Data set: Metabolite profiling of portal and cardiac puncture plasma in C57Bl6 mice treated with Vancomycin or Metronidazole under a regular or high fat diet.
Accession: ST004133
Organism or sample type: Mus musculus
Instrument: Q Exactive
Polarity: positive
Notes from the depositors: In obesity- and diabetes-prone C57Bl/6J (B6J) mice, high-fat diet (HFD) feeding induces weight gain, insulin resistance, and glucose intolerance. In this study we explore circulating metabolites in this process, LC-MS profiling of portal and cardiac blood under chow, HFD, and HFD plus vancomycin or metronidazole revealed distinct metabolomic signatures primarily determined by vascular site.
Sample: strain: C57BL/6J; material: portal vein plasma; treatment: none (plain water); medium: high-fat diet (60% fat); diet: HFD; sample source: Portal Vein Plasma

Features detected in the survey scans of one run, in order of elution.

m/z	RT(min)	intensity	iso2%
272.231	6.43	3.7e5	-
308.192	6.44	2.5e5	-
264.050	6.45	9.9e5	-
711.266	6.45	3.2e5	-
315.135	6.46	1.4e6	-
441.279	6.46	5.8e5	-
500.271	6.46	3.4e5	-
220.135	6.46	2.8e5	-
532.206	6.46	2.0e5	-
79.018	6.46	2.2e5	-
476.272	6.47	8.5e5	-
385.376	6.47	3.2e5	-
315.226	6.47	2.4e5	-
443.295	6.47	2.2e6	-
762.459	6.47	6.6e5	-
617.349	6.48	1.4e6	9
120.080	6.48	2.7e6	-
639.331	6.48	1.8e6	-
77.293	6.48	5.8e5	-
661.313	6.48	3.5e5	-
354.145	6.48	2.5e5	-
683.293	6.48	2.4e5	-
128.070	6.48	1.9e5	-
640.019	6.48	1.8e5	-
160.002	6.49	1.8e5	-
193.149	6.49	1.8e5	-
353.142	6.50	1.1e6	-
171.148	6.50	7.2e5	-
90.275	6.50	3.1e5	-
675.432	6.50	2.7e5	-
449.282	6.50	2.8e6	2
156.101	6.50	6.9e5	-
254.196	6.50	2.7e5	-
106.823	6.50	4.8e5	-
264.194	6.50	2.2e5	-
121.083	6.50	1.8e5	-
140.999	6.51	4.1e5	-
367.268	6.51	2.7e5	-
218.047	6.51	3.1e5	-
156.137	6.51	1.8e5	-
100.111	6.52	1.1e6	-
214.154	6.52	8.9e5	-
394.182	6.52	1.3e6	33
86.096	6.52	1.9e5	-
114.066	6.53	1.9e6	-
272.206	6.53	1.4e6	-
128.106	6.53	5.6e5	-
146.153	6.53	3.1e5	-
427.347	6.53	2.5e5	-
102.127	6.53	5.8e5	-
143.153	6.53	2.8e5	-
173.077	6.53	2.6e5	-
622.395	6.54	2.0e5	-
87.055	6.54	1.7e5	-
399.305	6.54	1.3e6	-
90.976	6.55	4.2e5	-
196.153	6.55	1.7e5	-
115.069	6.56	1.4e6	-
101.070	6.56	6.8e5	-
697.446	6.56	2.0e5	-
240.179	6.56	1.7e5	-
200.073	6.56	5.4e5	-
201.068	6.56	4.5e5	-
467.292	6.56	1.9e5	-
136.047	6.57	2.8e6	-
473.208	6.57	3.2e5	-
609.304	6.57	2.4e5	-
520.330	6.57	1.2e6	6
160.132	6.57	5.3e5	-
289.045	6.57	2.3e5	-
790.566	6.58	2.1e6	-
227.124	6.58	1.8e6	-
790.603	6.58	7.2e5	13
115.063	6.58	4.3e5	-
456.402	6.58	3.2e5	-
86.071	6.58	2.3e5	-
282.227	6.58	1.8e5	-
115.069	6.58	1.9e6	-
376.164	6.58	3.3e5	-
249.105	6.58	4.1e5	-
489.223	6.58	3.1e5	-
354.182	6.59	2.3e6	4
604.350	6.59	1.2e6	7
454.386	6.59	4.0e5	-
411.305	6.59	2.2e5	-
204.040	6.59	3.0e5	-
766.568	6.60	2.3e6	-
766.603	6.60	3.2e5	-
173.070	6.60	3.1e5	-
415.300	6.61	5.8e5	-
86.948	6.62	5.2e5	-
89.617	6.62	2.4e5	-
427.386	6.63	2.8e5	-
794.598	6.63	2.7e6	-
86.948	6.63	1.8e6	-
796.576	6.63	2.5e6	-
136.111	6.64	2.0e6	-
792.582	6.64	1.3e6	-
159.091	6.65	4.4e5	-
157.075	6.65	2.1e5	-
146.059	6.65	1.8e5	-
792.545	6.65	3.1e5	-
796.612	6.66	1.1e6	-
87.396	6.66	4.0e5	-
87.172	6.66	3.9e5	-
87.060	6.66	2.2e6	-
428.371	6.66	1.3e6	-
195.638	6.66	4.4e5	-
778.531	6.66	3.5e5	-
234.068	6.67	6.9e5	-
195.889	6.67	1.8e5	-
87.396	6.67	2.0e6	-
87.509	6.68	1.9e6	-
768.547	6.68	5.6e5	-
196.142	6.68	2.0e5	-
798.589	6.68	6.7e5	-
742.570	6.68	5.0e5	-
87.174	6.69	1.6e6	-
87.508	6.69	2.5e6	-
87.173	6.69	1.0e6	-
301.119	6.69	5.2e5	-
196.646	6.70	5.9e5	-
196.897	6.70	2.4e5	-
84.507	6.70	2.2e5	-
87.619	6.70	5.4e5	-
754.531	6.70	4.9e5	-
399.355	6.70	3.6e5	-
771.599	6.70	2.9e5	-
87.733	6.70	2.2e5	-
209.091	6.70	1.9e5	-
84.393	6.71	1.2e6	-
770.561	6.71	9.4e5	-
87.622	6.71	5.2e5	-
84.282	6.71	2.8e6	-
84.507	6.72	1.2e6	-
117.065	6.72	3.2e5	-
184.072	6.72	1.3e6	-
424.339	6.72	6.7e5	-
84.059	6.73	2.8e5	-
270.216	6.73	4.1e5	-
84.507	6.74	1.8e6	-
189.639	6.74	8.1e5	-
189.889	6.74	3.1e5	-
178.133	6.75	2.4e5	-
87.622	6.75	1.9e5	-
84.507	6.75	2.1e6	-
84.617	6.76	4.9e5	-
84.619	6.76	1.0e6	-
774.628	6.76	2.5e5	-
744.547	6.77	2.2e6	-
84.507	6.77	1.9e6	-
746.562	6.77	1.4e6	-
769.551	6.77	2.4e5	-
744.584	6.77	1.9e6	-
425.284	6.77	3.7e5	-
775.633	6.77	2.1e5	-
748.576	6.78	8.1e5	13
774.556	6.78	3.2e5	-
730.532	6.79	2.6e6	-
718.568	6.79	6.7e5	-
81.728	6.79	5.2e5	-
187.021	6.79	3.3e5	-
81.727	6.79	3.1e5	-
246.077	6.79	2.8e5	-
84.731	6.79	2.5e5	-
768.580	6.79	2.4e5	-
81.393	6.79	2.2e5	-
781.547	6.79	2.3e6	-
81.616	6.79	1.5e6	-
81.615	6.79	9.5e5	-
398.323	6.79	8.9e5	-
564.355	6.79	8.4e5	-
776.606	6.79	2.2e5	-
768.543	6.79	2.1e5	-
770.054	6.79	1.8e5	-
234.097	6.79	1.8e5	-
781.045	6.79	1.8e5	-
206.091	6.80	2.2e5	-
174.135	6.80	1.1e6	-
720.547	6.80	6.6e5	12
369.283	6.80	2.4e5	-
704.516	6.80	1.9e5	-
706.532	6.81	2.0e6	11
102.127	6.81	6.0e5	-
88.075	6.81	3.7e5	-
191.080	6.81	3.5e5	-
371.324	6.82	2.2e6	3
648.375	6.82	2.1e6	9
720.583	6.82	2.0e6	13
128.130	6.82	9.4e5	-
301.283	6.82	4.3e5	-
193.096	6.82	3.6e5	-
406.188	6.82	2.5e5	-
653.330	6.82	3.3e5	-
124.086	6.82	2.8e5	-
347.140	6.83	1.1e6	-
272.206	6.83	7.6e5	-
81.617	6.83	4.8e5	-
252.180	6.83	2.5e5	-
393.306	6.83	1.4e6	-
